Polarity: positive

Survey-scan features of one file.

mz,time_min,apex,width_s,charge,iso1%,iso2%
617.578,15.04,7.9e1,9,-,-,-
457.462,15.04,7.9e1,16,-,-,-
541.560,15.04,6.5e1,6,-,-,-
690.679,15.04,5.4e1,4,-,-,-
444.459,15.04,4.8e1,2,-,-,-
625.648,15.04,4.7e1,4,-,-,-
442.444,15.04,1.5e2,46,-,-,-
529.453,15.04,1.2e2,11,-,-,-
571.482,15.04,9.2e1,13,-,-,-
601.546,15.04,6.7e1,5,-,-,-
769.560,15.04,5.0e1,14,-,-,-
113.969,15.04,4.2e1,15,-,-,-
156.996,15.04,4.1e1,5,-,-,-
441.430,15.05,8.9e1,3,-,-,-
615.523,15.05,8.8e1,4,-,-,-
605.580,15.05,8.5e1,18,-,-,-
472.389,15.05,6.5e1,9,-,-,-
652.675,15.05,6.2e1,15,-,-,-
666.683,15.05,4.4e1,2,-,-,-
224.996,15.05,4.3e1,5,-,-,-
586.532,15.06,1.4e2,6,-,-,-
624.642,15.06,9.6e1,5,-,-,-
437.394,15.06,7.9e1,5,-,-,-
640.593,15.06,7.9e1,10,-,-,-
635.636,15.06,7.1e1,7,-,-,-
670.610,15.06,7.0e1,5,-,-,-
397.348,15.06,6.4e1,4,-,-,-
145.964,15.06,5.8e1,4,-,-,-
245.888,15.06,5.7e1,47,-,-,-
555.466,15.06,5.6e1,4,-,-,-
172.987,15.06,4.3e1,6,-,-,-
476.428,15.07,2.0e2,44,-,-,-
528.444,15.07,1.9e2,15,-,-,-
423.371,15.07,9.5e1,13,-,-,-
626.573,15.07,7.8e1,6,-,-,-
513.425,15.07,7.7e1,7,-,-,-
649.651,15.07,6.8e1,9,-,-,-
409.362,15.07,6.6e1,16,-,-,-
527.539,15.07,5.9e1,4,-,-,-
432.370,15.07,5.4e1,3,-,-,-
418.343,15.07,4.5e1,7,-,-,-
486.411,15.08,9.2e1,18,-,-,-
541.460,15.08,7.0e1,15,-,-,-
410.369,15.09,1.4e2,5,-,-,-
598.529,15.09,1.3e2,4,-,-,-
591.569,15.09,9.8e1,14,-,-,-
587.525,15.09,8.3e1,11,-,-,-
568.480,15.09,7.5e1,11,-,-,-
270.286,15.09,6.6e1,9,-,-,-
698.642,15.09,5.8e1,11,-,-,-
472.497,15.09,5.3e1,4,-,-,-
643.606,15.09,4.2e1,4,-,-,-
572.507,15.09,2.0e2,5,-,-,-
441.424,15.09,8.8e1,4,-,-,-
603.573,15.09,8.0e1,8,-,-,-
446.371,15.09,7.8e1,5,-,-,-
425.384,15.09,7.5e1,6,-,-,-
302.905,15.09,4.4e1,24,-,-,-
747.561,15.09,4.3e1,5,-,-,-
607.600,15.10,1.0e2,11,-,-,-
593.577,15.10,1.0e2,7,-,-,-
662.649,15.10,8.4e1,3,-,-,-
433.355,15.10,7.8e1,14,-,-,-
620.270,15.10,6.3e1,6,-,-,-
427.408,15.10,6.1e1,14,-,-,-
569.479,15.10,5.7e1,8,-,-,-
422.378,15.11,1.2e2,25,-,-,-
621.275,15.11,1.2e2,7,3,70,-
553.555,15.11,1.0e2,22,-,-,-
609.609,15.11,8.7e1,4,-,-,-
622.287,15.11,6.4e1,6,-,-,-
651.659,15.11,5.9e1,11,-,-,-
652.584,15.11,5.6e1,5,-,-,-
117.967,15.11,4.2e1,22,-,-,-
352.300,15.11,4.2e1,7,-,-,-
563.535,15.12,1.3e2,21,-,-,-
571.492,15.12,1.2e2,7,-,-,-
642.576,15.12,1.1e2,5,-,-,-
676.674,15.12,7.4e1,15,-,-,-
569.590,15.12,7.0e1,4,-,-,-
616.472,15.12,5.6e1,10,-,-,-
514.542,15.12,5.5e1,7,-,-,-
528.556,15.12,4.8e1,17,-,-,-
639.665,15.12,4.2e1,8,-,-,-
594.595,15.13,1.9e2,11,-,-,-
502.444,15.13,1.9e2,17,-,-,-
579.564,15.13,1.4e2,16,-,-,-
768.568,15.13,8.4e1,12,-,-,-
585.509,15.13,8.3e1,6,-,-,-
391.299,15.13,7.9e1,18,-,-,-
637.643,15.13,7.2e1,12,-,-,-
629.588,15.13,5.9e1,7,-,-,-
444.362,15.13,5.4e1,8,-,-,-
143.967,15.14,2.0e2,51,-,-,-
618.602,15.14,1.6e2,8,-,-,-
243.892,15.14,1.2e2,40,-,-,-
460.393,15.14,1.1e2,18,-,-,-
554.467,15.14,9.4e1,4,-,-,-
445.339,15.14,8.7e1,6,-,-,-
486.406,15.14,7.8e1,3,-,-,-
